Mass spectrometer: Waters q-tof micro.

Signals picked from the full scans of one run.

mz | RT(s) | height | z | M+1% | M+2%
538.388 | 108 | 2.3e4 | 1 | 35 | 7
310.311 | 127 | 2.5e4 | 1 | 24 | 3
429.241 | 132 | 3.7e4 | 1 | 29 | -
149.024 | 133 | 7.7e4 | 1 | 9 | 1
413.267 | 133 | 4.8e4 | 1 | 26 | 5
391.285 | 133 | 3.1e4 | 1 | 28 | 4
955.569 | 147 | 1.5e4 | 1 | 64 | 32
368.425 | 149 | 1.3e4 | 1 | 29 | 5
360.325 | 162 | 2.4e4 | 1 | 26 | 3
338.343 | 162 | 3.9e5 | 1 | 24 | 3
675.677 | 162 | 6.7e4 | 1 | 50 | 13
321.316 | 162 | 3.6e4 | 1 | 24 | 3
722.534 | 164 | 1.4e4 | 1 | 36 | 11
650.476 | 174 | 2.3e4 | 1 | 41 | 11
676.493 | 176 | 1.4e4 | 1 | 42 | 13
750.566 | 179 | 4.6e4 | 1 | 46 | 13
748.550 | 181 | 1.4e4 | 1 | 47 | -
776.581 | 182 | 6.0e4 | 1 | 45 | 13
779.543 | 192 | 1.3e4 | 1 | 35 | 9
878.571 | 193 | 2.2e4 | 1 | 55 | 16
792.575 | 193 | 1.2e4 | 1 | 46 | 16
636.498 | 196 | 3.4e4 | 1 | 37 | 9
680.524 | 197 | 1.6e4 | 1 | 44 | 10
750.565 | 201 | 5.9e4 | 1 | 46 | 12
702.508 | 203 | 1.7e4 | - | - | -
778.538 | 203 | 5.1e4 | 1 | 48 | -
876.552 | 203 | 1.3e4 | 1 | 57 | 18
854.570 | 204 | 8.7e4 | 1 | 55 | 18
776.578 | 205 | 1.4e4 | 1 | 51 | -
880.586 | 205 | 3.4e4 | 1 | 54 | 19
728.523 | 206 | 5.6e4 | 1 | 46 | -
804.554 | 206 | 2.0e5 | 1 | 51 | 15
826.537 | 206 | 2.8e4 | 1 | 54 | 18
750.562 | 210 | 1.7e4 | 1 | 46 | 13
713.500 | 211 | 1.5e4 | 1 | 44 | 19
675.543 | 211 | 3.6e5 | 1 | 40 | 10
697.525 | 211 | 5.5e4 | 1 | 40 | 10
812.523 | 212 | 1.7e4 | 1 | 50 | 17
716.464 | 212 | 1.3e4 | 1 | 41 | 19
678.507 | 212 | 3.9e5 | 1 | 37 | 10
700.490 | 212 | 3.8e4 | 1 | 40 | 12
852.554 | 213 | 1.8e4 | 1 | 54 | -
830.570 | 213 | 1.6e5 | 1 | 52 | 16
726.506 | 215 | 4.6e4 | - | - | -
754.539 | 215 | 1.4e5 | 1 | 48 | 14
723.541 | 215 | 4.8e4 | 1 | 44 | 12
762.508 | 215 | 2.1e4 | 1 | 49 | 25
704.523 | 215 | 8.9e5 | 1 | 38 | 10
859.534 | 215 | 2.2e4 | 1 | 51 | 15
701.559 | 215 | 7.6e5 | 1 | 40 | 10
599.504 | 215 | 5.6e4 | 1 | 43 | 11
727.509 | 215 | 1.8e4 | - | - | -
184.074 | 215 | 1.7e4 | - | - | -
856.586 | 216 | 7.8e4 | 1 | 57 | 18
835.533 | 216 | 1.4e4 | 1 | 52 | 16
575.504 | 217 | 4.8e4 | 1 | 39 | 10
902.576 | 217 | 4.8e4 | 1 | 52 | 22
882.601 | 217 | 1.9e4 | 1 | 52 | 17
625.519 | 217 | 2.0e5 | 1 | 45 | 11
885.550 | 217 | 8.7e4 | 1 | 56 | 17
802.536 | 217 | 2.4e4 | 1 | 50 | -
907.532 | 217 | 1.2e4 | 1 | 52 | 19
780.554 | 218 | 4.8e5 | 1 | 47 | 14
730.539 | 218 | 1.7e6 | 1 | 41 | 10
730.811 | 218 | 1.5e4 | - | - | -
385.347 | 219 | 4.7e4 | 1 | 26 | 5
768.496 | 219 | 2.2e4 | 1 | 43 | 20
752.520 | 219 | 7.7e4 | 1 | 43 | -
792.553 | 222 | 2.3e4 | 1 | 45 | 19
788.525 | 222 | 2.1e4 | - | - | -
549.488 | 222 | 1.2e4 | - | - | -
601.519 | 223 | 2.1e4 | 1 | 41 | 10
828.551 | 224 | 2.3e4 | - | - | -
806.570 | 224 | 4.0e5 | 1 | 49 | 15
818.568 | 224 | 3.2e4 | 1 | 53 | 15
829.555 | 224 | 1.2e4 | - | - | -
832.585 | 224 | 8.0e4 | 1 | 53 | 17
692.523 | 224 | 1.3e4 | - | - | -
814.541 | 224 | 1.3e4 | 1 | 54 | 19
756.554 | 225 | 9.1e5 | 1 | 45 | 12
778.537 | 225 | 5.3e4 | 1 | 47 | -
794.511 | 225 | 1.6e4 | - | - | -
677.559 | 225 | 4.9e4 | 1 | 42 | 10
738.508 | 226 | 2.2e4 | 1 | 52 | -
802.536 | 227 | 2.5e4 | 1 | 50 | -
688.493 | 227 | 1.5e4 | 1 | 40 | 9
882.601 | 230 | 4.3e4 | 1 | 59 | 19
339.290 | 231 | 1.4e4 | 1 | 25 | -
689.560 | 231 | 3.9e5 | 1 | 40 | 10
692.524 | 231 | 1.5e5 | 1 | 41 | 11
711.542 | 231 | 3.2e4 | 1 | 45 | 12
856.586 | 231 | 2.4e4 | 1 | 55 | -
627.535 | 232 | 2.8e4 | 1 | 51 | 13
858.601 | 232 | 3.0e4 | 1 | 54 | -
804.552 | 233 | 3.8e4 | 1 | 49 | -
782.570 | 233 | 5.1e5 | 1 | 46 | -
768.554 | 234 | 6.1e4 | 1 | 47 | 14
718.539 | 234 | 3.8e5 | 1 | 41 | 11
790.543 | 234 | 1.7e4 | - | - | -
740.524 | 234 | 3.4e4 | 1 | 43 | -
714.510 | 234 | 1.9e4 | - | - | -
664.528 | 235 | 1.7e5 | 1 | 40 | 10
686.510 | 235 | 1.6e4 | 1 | 45 | -
820.584 | 235 | 3.0e4 | 1 | 56 | 16
794.570 | 236 | 1.0e5 | 1 | 50 | -
738.508 | 236 | 3.5e4 | 1 | 45 | -
767.547 | 236 | 1.8e4 | - | - | -
796.576 | 236 | 1.6e4 | - | - | -
744.555 | 236 | 3.8e5 | 1 | 44 | 12
1194.821 | 236 | 7.3e4 | 1 | 81 | 34
740.550 | 236 | 2.8e4 | - | - | -
703.576 | 237 | 8.1e4 | 1 | 41 | 11
764.526 | 237 | 6.3e4 | 1 | 48 | -
691.549 | 238 | 2.3e4 | 1 | 34 | -
766.562 | 238 | 5.3e4 | - | - | -
767.575 | 238 | 2.2e4 | - | - | -
840.557 | 238 | 2.0e4 | 1 | 55 | 24
717.564 | 239 | 1.5e4 | - | - | -
651.536 | 240 | 1.9e4 | 1 | 56 | -
911.565 | 240 | 1.3e4 | 1 | 43 | -
806.857 | 240 | 2.0e4 | 1 | 6 | -
806.571 | 240 | 1.8e6 | 1 | 48 | -
828.553 | 240 | 9.1e4 | 1 | 50 | 26
844.528 | 240 | 1.8e4 | 1 | 55 | 43
791.558 | 241 | 1.5e4 | - | - | -
858.602 | 242 | 9.3e4 | 1 | 55 | 16
764.552 | 242 | 4.6e4 | 1 | 48 | -
870.544 | 242 | 1.6e4 | 1 | 52 | 30
730.539 | 242 | 3.7e5 | 1 | 42 | -
884.618 | 242 | 3.6e4 | 1 | 58 | 19
832.586 | 242 | 1.2e6 | 1 | 50 | 14
752.525 | 242 | 2.6e4 | 1 | 47 | -
740.526 | 242 | 2.5e4 | - | - | -
653.551 | 242 | 2.2e4 | 1 | 43 | 12
601.519 | 242 | 2.1e4 | 1 | 46 | -
854.568 | 242 | 5.8e4 | 1 | 52 | 16
722.512 | 243 | 1.5e4 | 1 | 45 | -
369.353 | 243 | 2.9e4 | 1 | 28 | -
770.570 | 243 | 1.7e5 | 1 | 48 | 14
627.535 | 243 | 6.5e4 | 1 | 47 | 13
887.565 | 243 | 2.7e4 | 1 | 54 | 19
904.591 | 243 | 1.5e4 | 1 | 50 | 28
778.546 | 244 | 3.4e4 | - | - | -
716.559 | 244 | 3.1e4 | - | - | -
792.570 | 245 | 2.6e4 | 1 | 48 | -
691.571 | 245 | 3.0e4 | 1 | 39 | 11
742.571 | 246 | 1.5e4 | 1 | 44 | -
734.509 | 247 | 1.4e4 | 1 | 61 | 18
788.555 | 247 | 1.3e4 | 1 | 45 | -
766.571 | 248 | 1.6e5 | 1 | 44 | 13
836.544 | 248 | 1.3e4 | - | - | -
792.581 | 248 | 5.9e4 | 1 | 37 | -
577.520 | 248 | 3.6e4 | 1 | 40 | -
837.549 | 248 | 1.6e4 | 1 | 45 | -
754.539 | 248 | 1.6e4 | - | - | -
728.521 | 248 | 3.3e4 | 1 | 42 | -
790.539 | 249 | 1.9e5 | 1 | 52 | -
764.523 | 249 | 1.7e5 | 1 | 47 | -
603.536 | 249 | 3.7e4 | 1 | 42 | 11
863.566 | 249 | 1.4e4 | 1 | 51 | -
653.551 | 249 | 1.7e4 | 1 | 49 | 13
706.540 | 250 | 2.7e6 | 1 | 39 | 10
887.566 | 250 | 1.1e5 | 1 | 52 | 14
904.593 | 250 | 6.0e4 | 1 | 54 | 17
627.535 | 250 | 2.5e5 | 1 | 42 | 11
706.812 | 250 | 5.5e4 | - | - | -
706.965 | 250 | 3.1e4 | 1 | 3 | -
725.558 | 250 | 2.7e4 | 1 | 43 | 11
704.211 | 250 | 1.8e4 | 1 | 21 | -
703.577 | 251 | 4.0e6 | 1 | 47 | 11
703.845 | 251 | 1.2e5 | - | - | -
184.074 | 251 | 7.2e4 | 1 | 7 | -
704.001 | 251 | 5.7e4 | 1 | 7 | 1
704.072 | 251 | 2.2e4 | 1 | 5 | -
722.514 | 252 | 3.6e4 | 1 | 45 | 13
782.571 | 252 | 1.1e6 | 1 | 46 | 12
836.607 | 253 | 2.9e4 | 1 | 23 | -
732.555 | 253 | 4.4e6 | 1 | 52 | 13
732.830 | 253 | 1.5e5 | - | - | -
732.989 | 253 | 7.1e4 | 1 | 18 | -
733.063 | 253 | 3.7e4 | 1 | 6 | -
734.353 | 253 | 2.0e4 | - | - | -
808.586 | 253 | 8.2e5 | 1 | 48 | 13
834.602 | 253 | 2.0e5 | 1 | 51 | -
729.591 | 254 | 2.5e4 | 1 | 48 | 16
758.571 | 255 | 3.6e6 | 1 | 51 | 13
758.850 | 255 | 9.3e4 | - | - | -
759.011 | 255 | 4.4e4 | 1 | 11 | -
759.084 | 255 | 1.6e4 | 1 | 6 | -
759.229 | 255 | 1.2e4 | 1 | 13 | -
790.572 | 255 | 1.5e5 | 1 | 48 | 17
816.588 | 255 | 4.2e4 | 1 | 55 | -
518.493 | 255 | 2.3e4 | 1 | 41 | 7
577.519 | 255 | 2.0e5 | 1 | 39 | 9
749.533 | 255 | 3.1e4 | 1 | 46 | 17
780.555 | 256 | 5.4e4 | 1 | 49 | -
754.538 | 256 | 5.4e4 | 1 | 47 | -
820.587 | 258 | 2.0e4 | 1 | 53 | -
759.012 | 259 | 4.0e4 | 1 | 10 | -
758.722 | 259 | 2.6e4 | 1 | 8 | -
